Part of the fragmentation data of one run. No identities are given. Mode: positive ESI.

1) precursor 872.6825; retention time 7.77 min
814.6313 : 100
184.0736 : 12
253.0901 : 2
813.5823 : 1

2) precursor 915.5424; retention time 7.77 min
721.5052 : 100
253.0884 : 38
195.0357 : 13
915.5336 : 11
857.4830 : 8
59.0633 : 4
857.6576 : 4
833.6590 : 3
871.5823 : 2
720.5946 : 2
833.6358 : 2
774.5576 : 2
721.6236 : 1

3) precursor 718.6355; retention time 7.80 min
718.6318 : 100
184.0737 : 31
100.1119 : 25
658.4719 : 12
320.2026 : 4
319.1955 : 4
185.0762 : 3
658.4916 : 3
83.0879 : 2
577.5246 : 2
321.2149 : 2
478.3509 : 1
716.3578 : 1
577.5076 : 1
577.5585 : 1
55.0568 : 1
657.4707 : 1
629.2706 : 1

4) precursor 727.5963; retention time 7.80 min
727.6002 : 100
59.0624 : 14
686.4324 : 14
642.5191 : 6
586.5731 : 2
253.0876 : 1
669.4835 : 1
642.5544 : 1
184.0788 : 1
669.5255 : 1
665.4890 : 1

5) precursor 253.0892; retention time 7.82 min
195.0365 : 100
116.9684 : 65
59.0633 : 41
253.0917 : 10
134.9788 : 6
88.9376 : 3
114.9533 : 2
152.9913 : 2

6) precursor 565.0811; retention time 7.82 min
371.0563 : 100
195.0371 : 24
329.0094 : 11
565.0871 : 9
311.0009 : 6
268.9489 : 3
116.9679 : 3
295.0031 : 2
353.0343 : 2
353.0528 : 2
282.2870 : 2

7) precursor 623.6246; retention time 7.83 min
623.6216 : 100
59.0634 : 20
565.5526 : 7
371.0637 : 5
339.2947 : 5
588.5005 : 5
195.0366 : 2
565.5835 : 2
299.3031 : 1

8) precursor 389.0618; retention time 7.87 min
195.0361 : 100
116.9683 : 25
371.0540 : 20
389.0672 : 7
134.9782 : 4
152.9898 : 1

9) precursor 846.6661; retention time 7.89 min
788.6635 : 100
184.0735 : 19
787.6665 : 7
185.0765 : 2
787.5647 : 1

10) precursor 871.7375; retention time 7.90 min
813.6829 : 100
184.0741 : 17
871.7366 : 13
795.6716 : 1

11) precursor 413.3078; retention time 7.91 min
413.3123 : 100
232.9846 : 33
404.3083 : 33
293.0082 : 30
311.0118 : 19
162.9470 : 16
264.2664 : 12
250.9935 : 11
353.0646 : 8
396.3033 : 6
371.0532 : 6
240.0372 : 5
180.9634 : 5
222.0250 : 4
398.3147 : 4
148.8874 : 4
184.0699 : 3
353.0301 : 3

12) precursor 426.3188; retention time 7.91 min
426.3197 : 100
162.9463 : 13
417.3153 : 12
264.2681 : 11
222.0206 : 3
240.0299 : 3
285.6844 : 2
184.0724 : 2
180.9584 : 2
294.2028 : 2
86.0994 : 1
118.9250 : 1
404.3170 : 1
354.8729 : 1
83.0901 : 1
288.9310 : 1
104.1111 : 1

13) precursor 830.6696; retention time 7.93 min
772.6163 : 100
830.6721 : 59
184.0743 : 15
385.2743 : 6
689.5808 : 1
647.4817 : 1
647.5263 : 1
824.6517 : 1
787.5508 : 1
770.6210 : 1
767.6542 : 1
827.9857 : 1
776.6180 : 1

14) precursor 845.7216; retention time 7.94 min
787.6670 : 100
845.7202 : 17
184.0737 : 17
787.5839 : 1
769.6592 : 1

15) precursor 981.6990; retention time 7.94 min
787.6699 : 100
981.6955 : 25
184.0733 : 14
769.6665 : 2

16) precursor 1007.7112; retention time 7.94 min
813.6863 : 100
1007.7117 : 22
184.0736 : 13
795.6788 : 1

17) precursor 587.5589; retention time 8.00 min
552.5058 : 100
314.2771 : 13
313.2742 : 11
570.5174 : 3
551.5039 : 2
550.7390 : 1

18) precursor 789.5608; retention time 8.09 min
184.0739 : 100
195.0366 : 39
789.5632 : 10
185.0771 : 10
186.0786 : 3
771.6625 : 2
125.0002 : 2
116.9678 : 2

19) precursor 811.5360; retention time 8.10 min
617.5093 : 100
184.0740 : 70
793.6720 : 64
752.5839 : 59
811.5325 : 38
217.0182 : 37
631.6190 : 21
628.5966 : 19
809.6444 : 12
787.6688 : 8
613.6099 : 8
262.2538 : 7
263.2612 : 5
627.5853 : 5
750.5728 : 4
630.6187 : 4
751.5797 : 4
264.2693 : 3

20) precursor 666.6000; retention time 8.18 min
666.6030 : 100
369.3538 : 19
631.5564 : 19
366.3166 : 9
649.5693 : 8
648.6368 : 4
340.3040 : 4
643.5377 : 3
341.2959 : 3
340.2895 : 3
337.2795 : 3
367.3338 : 2
649.5389 : 2
365.3091 : 2
367.3130 : 2
339.2757 : 2
365.2933 : 2
648.5590 : 1

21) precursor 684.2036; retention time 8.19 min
684.2020 : 100
429.0902 : 24
341.0191 : 16
355.0706 : 11
221.0844 : 4
281.0509 : 3
400.9880 : 2
267.0007 : 2
359.0287 : 2
207.0329 : 2
489.0509 : 1
147.0656 : 1
295.1018 : 1
225.0434 : 1
324.9909 : 1
73.0486 : 1
475.0126 : 1
223.0643 : 1

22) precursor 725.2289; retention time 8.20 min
725.2247 : 100
195.0372 : 17
643.5217 : 14
59.0618 : 12
621.0295 : 11
427.0140 : 11
665.0091 : 9
621.0520 : 9
603.0326 : 7
643.5512 : 7
555.0705 : 4
324.9008 : 3
449.0037 : 2
681.0451 : 2
666.4815 : 1
542.5071 : 1
232.9836 : 1
664.9809 : 1

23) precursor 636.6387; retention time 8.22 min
636.6381 : 100
554.4646 : 20
59.0633 : 20
339.2925 : 16
601.5120 : 15
618.6060 : 12
576.4415 : 7
601.5352 : 5
619.5421 : 2
601.5688 : 2
337.2891 : 2
618.6297 : 2
264.2614 : 2
337.2744 : 1
264.2878 : 1

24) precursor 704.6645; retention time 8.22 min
704.6646 : 100
59.0622 : 13
184.0731 : 10
628.5884 : 7
264.2649 : 1
185.0796 : 1
646.6030 : 1

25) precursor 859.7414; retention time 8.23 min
801.6827 : 100
184.0728 : 16
859.7288 : 15
783.6763 : 1

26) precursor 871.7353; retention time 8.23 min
813.6809 : 100
184.0730 : 13
871.7389 : 12
811.6518 : 1
823.6411 : 1
811.0817 : 1
812.5227 : 1

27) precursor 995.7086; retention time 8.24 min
801.6809 : 100
995.7131 : 21
184.0725 : 12

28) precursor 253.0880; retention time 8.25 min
195.0366 : 100
116.9684 : 68
59.0627 : 42
253.0890 : 11
134.9786 : 6
114.9516 : 3
88.9365 : 2
152.9890 : 2

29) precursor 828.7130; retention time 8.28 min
810.6803 : 100
184.0732 : 91
648.6279 : 36
630.6157 : 33
185.0755 : 12
264.2682 : 12
618.6226 : 5
764.5930 : 4
666.6325 : 4
823.6569 : 4
640.6008 : 3
252.2683 : 3
632.6373 : 3
826.0690 : 2

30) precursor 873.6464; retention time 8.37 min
873.6522 : 100
815.6955 : 54
814.5772 : 17
184.0733 : 10
813.5901 : 3
690.5815 : 3
824.6691 : 3
837.6871 : 3
811.6147 : 2
668.5995 : 2
835.6585 : 2
823.6682 : 2
838.6995 : 2
253.0869 : 2
814.7059 : 1
576.5078 : 1
825.6814 : 1
813.6302 : 1

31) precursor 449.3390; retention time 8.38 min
449.3356 : 100
59.0623 : 85
195.0397 : 30
419.3549 : 15
255.0038 : 14
420.3184 : 12
196.0381 : 11
255.1740 : 9
170.9028 : 8
255.0850 : 7
197.0441 : 6
59.0888 : 3
116.9788 : 3

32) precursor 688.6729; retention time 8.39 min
59.0630 : 100
630.6210 : 72
671.5433 : 56
341.3118 : 53
313.2744 : 38

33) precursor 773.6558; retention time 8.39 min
773.6489 : 100
632.6306 : 69
614.6230 : 21
184.0728 : 9
755.6402 : 9
712.5948 : 4
264.2686 : 3
392.3848 : 2
755.6867 : 1
398.3303 : 1

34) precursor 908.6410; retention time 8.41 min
850.6640 : 100
184.0738 : 9
823.6646 : 9
848.5681 : 3
813.3527 : 3
783.3026 : 3
837.6634 : 3
764.5803 : 2
846.6379 : 2
849.6456 : 2
823.6939 : 1
640.5765 : 1
743.5289 : 1
838.6705 : 1

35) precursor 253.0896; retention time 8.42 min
195.0364 : 100
116.9681 : 66
59.0627 : 45
253.0899 : 12
134.9779 : 6
152.9891 : 2
114.9523 : 2
88.9374 : 2

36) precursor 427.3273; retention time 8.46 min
427.3278 : 100
418.3205 : 37
264.2689 : 13
162.9449 : 11
222.0205 : 7
164.9948 : 4
240.0286 : 4
334.2374 : 3
295.2026 : 2
180.9537 : 2
324.3227 : 2
118.9177 : 1
93.0690 : 1
71.0712 : 1

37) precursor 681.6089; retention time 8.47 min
681.6010 : 100
341.3074 : 14
664.4514 : 14
397.3358 : 5
552.3281 : 5
608.3909 : 4
267.2677 : 3
495.2569 : 3
496.2611 : 2
59.0630 : 2
605.5863 : 2
663.4560 : 2
313.2807 : 1
552.3131 : 1
551.3054 : 1
664.4812 : 1
679.4209 : 1
71.0872 : 1

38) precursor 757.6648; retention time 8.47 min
757.6633 : 100
697.5146 : 52
636.4969 : 13
59.0628 : 11
184.0732 : 9
637.5028 : 8
635.5035 : 7
698.4799 : 6
323.2209 : 5
635.4706 : 4
619.5277 : 4
295.1957 : 4
696.5043 : 4
695.5226 : 3
324.2261 : 2
740.5884 : 1
755.2067 : 1
637.5369 : 1

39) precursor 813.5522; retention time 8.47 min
184.0733 : 100
795.6859 : 64
619.5261 : 62
217.0179 : 40
813.5495 : 29
633.6347 : 26
264.2681 : 10
615.6263 : 7
265.2730 : 5
632.6325 : 5
651.6468 : 2

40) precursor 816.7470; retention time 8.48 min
184.0731 : 100
185.0763 : 30
798.6919 : 14
814.0770 : 7
124.9998 : 4
758.5689 : 2
86.0973 : 1
195.0361 : 1

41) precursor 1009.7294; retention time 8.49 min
815.6993 : 100
1009.7241 : 22
184.0732 : 13

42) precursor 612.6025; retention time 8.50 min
577.5159 : 100
612.6004 : 54
313.2748 : 51
264.2680 : 48
339.2926 : 42
595.5723 : 5
579.5418 : 3
577.3456 : 3
370.3596 : 2
257.2458 : 2
457.0065 : 1

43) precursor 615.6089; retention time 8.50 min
580.5353 : 100
342.3091 : 16
314.2780 : 13
313.2744 : 13
341.3056 : 13
579.5334 : 5
598.5480 : 5
578.6796 : 2
239.2373 : 1

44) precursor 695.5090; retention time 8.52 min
695.5127 : 100
580.5389 : 50
635.4877 : 37
323.2243 : 18
295.1940 : 10
313.2037 : 3
341.2388 : 3
579.5401 : 2
369.2280 : 2
397.2640 : 2
632.6215 : 2
351.2237 : 1
678.4986 : 1
408.2489 : 1
579.4653 : 1
379.2488 : 1
328.2897 : 1
439.2547 : 1

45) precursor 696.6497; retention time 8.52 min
696.6485 : 100
100.1133 : 41
636.4937 : 27
581.5440 : 23
323.2265 : 9
295.1963 : 6
324.2304 : 5
296.1944 : 4
580.5323 : 3
83.0873 : 2
314.2126 : 2
635.4627 : 2
579.5112 : 2
679.5642 : 2
379.2655 : 2
342.2279 : 1
369.3490 : 1
341.2474 : 1

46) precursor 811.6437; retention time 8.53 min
811.6557 : 100
184.0734 : 35
670.6235 : 4
752.5947 : 4
809.1166 : 3
185.0786 : 3
628.6006 : 2
338.2759 : 2
752.5220 : 2
337.2735 : 2
475.3958 : 2
752.5546 : 2
474.3673 : 2
628.5264 : 1
338.2899 : 1
124.9979 : 1

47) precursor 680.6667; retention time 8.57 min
680.6656 : 100
59.0626 : 13
663.4530 : 11
604.6070 : 3
607.3929 : 3
407.3159 : 2
575.5048 : 2
495.2707 : 2
383.3193 : 2
551.3227 : 2
622.6154 : 1
551.3433 : 1
409.3324 : 1
439.2046 : 1
264.2700 : 1
621.0553 : 1
381.2972 : 1
621.5309 : 1

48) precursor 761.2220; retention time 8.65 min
761.2190 : 100
184.0738 : 17
281.0537 : 6
506.1094 : 6
282.0532 : 4
283.0493 : 4
431.0862 : 3
504.1025 : 3
432.0901 : 3
505.1006 : 3
342.0196 : 3
343.0173 : 2
430.0905 : 2
357.0679 : 2
185.0755 : 2
356.0716 : 2
344.0193 : 2
341.0162 : 2

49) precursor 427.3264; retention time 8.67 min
427.3279 : 100
418.3219 : 19
264.2713 : 10
162.9481 : 9
184.0740 : 3
324.3168 : 3
344.9871 : 2
222.0185 : 2
180.9587 : 2
232.9893 : 2
344.9725 : 2
262.9820 : 2
118.9195 : 2
240.0339 : 1
104.9892 : 1
104.1060 : 1
217.0169 : 1
424.3376 : 1

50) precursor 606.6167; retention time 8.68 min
606.6149 : 100
588.6056 : 25
266.2837 : 22
340.3577 : 10
284.2972 : 5
604.6677 : 1
217.0174 : 1
589.5919 : 1
135.1170 : 1

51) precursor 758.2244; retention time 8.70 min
758.2183 : 100
184.0742 : 22
281.0508 : 15
503.1102 : 13
429.0891 : 8
341.0180 : 7
355.0669 : 5
415.0382 : 4
221.0825 : 3
299.0665 : 3
147.0654 : 1
359.0273 : 1
741.2032 : 1
267.0001 : 1
326.9669 : 1
207.0337 : 1
295.0988 : 1
475.0162 : 1

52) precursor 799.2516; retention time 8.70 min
411.0469 : 100
799.2470 : 64
217.0178 : 55
605.0733 : 33
184.0713 : 7
59.0629 : 6
587.0505 : 4
782.5690 : 3
760.5921 : 3
587.0735 : 3
393.0317 : 3
778.6057 : 1
780.5367 : 1
781.0714 : 1
740.5690 : 1

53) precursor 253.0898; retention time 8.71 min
195.0361 : 100
116.9686 : 64
59.0631 : 42
253.0904 : 11
134.9791 : 5
114.9526 : 2
152.9882 : 2
88.9359 : 2

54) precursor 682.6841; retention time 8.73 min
682.6813 : 100
59.0631 : 16
619.6195 : 13
637.6301 : 7
665.4576 : 7
601.6160 : 5
624.6112 : 3
264.2725 : 2
609.3987 : 2
606.6163 : 1
265.2728 : 1
637.6642 : 1

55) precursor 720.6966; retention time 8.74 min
720.6968 : 100
579.5336 : 32
59.0623 : 10
369.3577 : 5
184.0732 : 5
635.5579 : 3
662.6248 : 1
579.5721 : 1

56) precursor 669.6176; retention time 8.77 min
651.6448 : 100
59.0624 : 44
633.6434 : 15
282.2789 : 8
650.6473 : 7
264.2704 : 6
301.2963 : 5
634.5872 : 5
624.6114 : 5
615.6442 : 5
265.2673 : 4
318.3022 : 4
283.2852 : 4
300.2982 : 4
319.3014 : 3
624.6397 : 2
606.6210 : 2
266.2683 : 2

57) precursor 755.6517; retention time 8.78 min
755.6437 : 100
695.5145 : 12
59.0617 : 9
580.5405 : 2
635.5084 : 2
737.3648 : 2
453.3447 : 2
640.5742 : 2
697.6270 : 1
454.3540 : 1
635.4781 : 1
597.5003 : 1
670.5760 : 1
572.4687 : 1
184.0679 : 1

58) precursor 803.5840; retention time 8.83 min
428.2518 : 100
359.3171 : 89
184.0739 : 75
341.3042 : 47
360.3170 : 46
427.2498 : 41
803.5903 : 38
342.3073 : 25
484.3896 : 21
483.3966 : 18
267.2676 : 13
185.0765 : 12
786.5800 : 9
786.5541 : 9
186.0798 : 8
573.4921 : 7
647.5576 : 7
745.5860 : 6

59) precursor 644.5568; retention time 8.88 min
609.5710 : 100
342.3094 : 31
343.3126 : 20
341.3055 : 16
608.5684 : 7
607.5662 : 4
627.5849 : 4

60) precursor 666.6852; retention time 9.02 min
666.6848 : 100
647.5661 : 22
369.3547 : 21
59.0639 : 15
607.5566 : 8
631.5661 : 7
608.5607 : 5
649.5444 : 5
647.4609 : 5
161.1302 : 4
648.6556 : 4
608.6356 : 3
441.2823 : 3
648.6290 : 3
649.5743 : 2
647.4897 : 2
647.5308 : 2
195.0374 : 1

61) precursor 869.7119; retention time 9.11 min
869.7014 : 100
675.6449 : 34
675.5545 : 8
811.6139 : 7
674.6463 : 6
184.0736 : 4
809.6575 : 3
217.0183 : 3
809.6222 : 3
784.5863 : 3
647.5657 : 2
811.6486 : 2
750.5756 : 1
810.6547 : 1
59.0633 : 1
822.5040 : 1
648.5686 : 1
807.5519 : 1

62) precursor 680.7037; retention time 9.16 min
680.6992 : 100
663.4501 : 29
369.3498 : 14
59.0627 : 11
607.3882 : 7
495.2627 : 6
551.3240 : 6
439.2030 : 2
622.6403 : 2
645.5676 : 2
367.3362 : 2
662.6722 : 2
243.2086 : 1
565.5222 : 1
383.3330 : 1
645.5889 : 1
662.6915 : 1
365.3278 : 1

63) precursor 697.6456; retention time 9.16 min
582.5453 : 100
59.0619 : 93
679.6678 : 67
370.3542 : 58
652.6495 : 46
369.3478 : 31
581.5463 : 15
634.6472 : 15
339.3030 : 14
339.2901 : 12
634.6373 : 12
341.3099 : 10
398.3308 : 9
503.2803 : 8
312.2346 : 8
284.2924 : 8
438.3629 : 8
260.2420 : 8

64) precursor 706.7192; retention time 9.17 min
706.7164 : 100
369.3488 : 54
647.5464 : 28
671.5776 : 28
59.0628 : 13
648.5540 : 13
629.5518 : 10
689.5884 : 8
591.5750 : 8
367.3380 : 8
385.3533 : 7
147.1178 : 6
647.5753 : 6
688.6088 : 5
339.2828 : 4
184.0729 : 3
689.7045 : 3
648.6548 : 3

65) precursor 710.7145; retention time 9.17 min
710.7084 : 100
59.0624 : 12
493.4226 : 4
652.6531 : 4
647.6489 : 3
439.3737 : 3
465.3849 : 3
549.4855 : 1
634.6409 : 1
411.3469 : 1
634.6716 : 1
264.2636 : 1
369.3454 : 1
623.6654 : 1
521.4495 : 1
665.6807 : 1
652.6122 : 1
605.6484 : 1

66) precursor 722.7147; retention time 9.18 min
722.7106 : 100
59.0630 : 12
369.3506 : 5
646.6523 : 4
705.5042 : 3
607.5659 : 2
623.6450 : 2
664.6513 : 2
521.4577 : 2
451.2111 : 1
522.5096 : 1

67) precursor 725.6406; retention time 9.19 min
725.6375 : 100
59.0630 : 15
666.4808 : 5
542.4852 : 4
708.5486 : 3
690.5270 : 2
666.5043 : 2
100.1131 : 2
195.0396 : 2
364.2544 : 1
610.5596 : 1
531.3085 : 1
610.5491 : 1
542.5017 : 1
217.0168 : 1

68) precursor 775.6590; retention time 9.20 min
775.6493 : 100
715.4577 : 20
59.0629 : 9
184.0734 : 6
445.2003 : 4
463.2088 : 3
581.5714 : 1
716.4644 : 1
111.0914 : 1
715.5082 : 1

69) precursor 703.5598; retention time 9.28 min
640.6262 : 100
360.3560 : 37
184.0743 : 36
615.4752 : 10
675.6144 : 8
675.5856 : 7
685.5566 : 5
343.2597 : 5
503.3160 : 4
355.0681 : 4
422.3260 : 3
640.5813 : 3
359.3504 : 3
587.4741 : 2
344.2794 : 2
335.2227 : 2
333.2012 : 2
317.2106 : 2

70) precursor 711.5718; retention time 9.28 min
711.5694 : 100
59.0623 : 20
578.5228 : 6
343.2248 : 6
412.3510 : 6
438.3668 : 5
437.3628 : 4
577.5209 : 3
440.3706 : 2
411.3472 : 2
693.6960 : 2
411.3646 : 2
466.3999 : 2
494.4298 : 2
550.4889 : 1
409.3380 : 1
465.3858 : 1
369.3433 : 1

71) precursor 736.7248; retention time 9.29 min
575.5018 : 100
439.3782 : 99
463.3793 : 78
437.3619 : 73
736.7213 : 57
519.4426 : 48
465.3938 : 42
491.4118 : 41
547.4747 : 35
603.5394 : 34
521.4551 : 29
701.5841 : 15
549.4880 : 14
719.6069 : 13
701.5600 : 11
431.2849 : 10
59.0622 : 7
676.5903 : 7

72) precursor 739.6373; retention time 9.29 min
739.6273 : 100
680.6231 : 50
681.6244 : 20
59.0626 : 9
80.9494 : 2
550.4729 : 2
493.4246 : 1
737.2575 : 1

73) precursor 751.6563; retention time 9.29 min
751.6547 : 100
691.5576 : 66
351.2529 : 14
59.0622 : 14
323.2239 : 9
369.2823 : 6
351.2669 : 5
341.2497 : 4
733.6196 : 3
407.2762 : 3
397.2996 : 3
515.3173 : 3
369.2633 : 2
734.5220 : 2
734.6252 : 2
709.5690 : 2
649.5478 : 1
691.5937 : 1

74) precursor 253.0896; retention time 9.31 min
195.0360 : 100
116.9679 : 68
59.0625 : 45
253.0892 : 12
134.9785 : 6
152.9894 : 3
114.9526 : 2
88.9362 : 2

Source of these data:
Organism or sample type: Homo sapiens
Study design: Fasted plasma from bipolar disorder patients and healthy controls was profiled by lipidomics after a 7-day diet journaling period. The aim is to find differences in lipid concentrations between bipolar and control subjects while correcting for diet, age, gender and medication.
Material: fasted plasma
Clinical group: bipolar disorder (type I)
Method: positive mode QTOF
Dataset: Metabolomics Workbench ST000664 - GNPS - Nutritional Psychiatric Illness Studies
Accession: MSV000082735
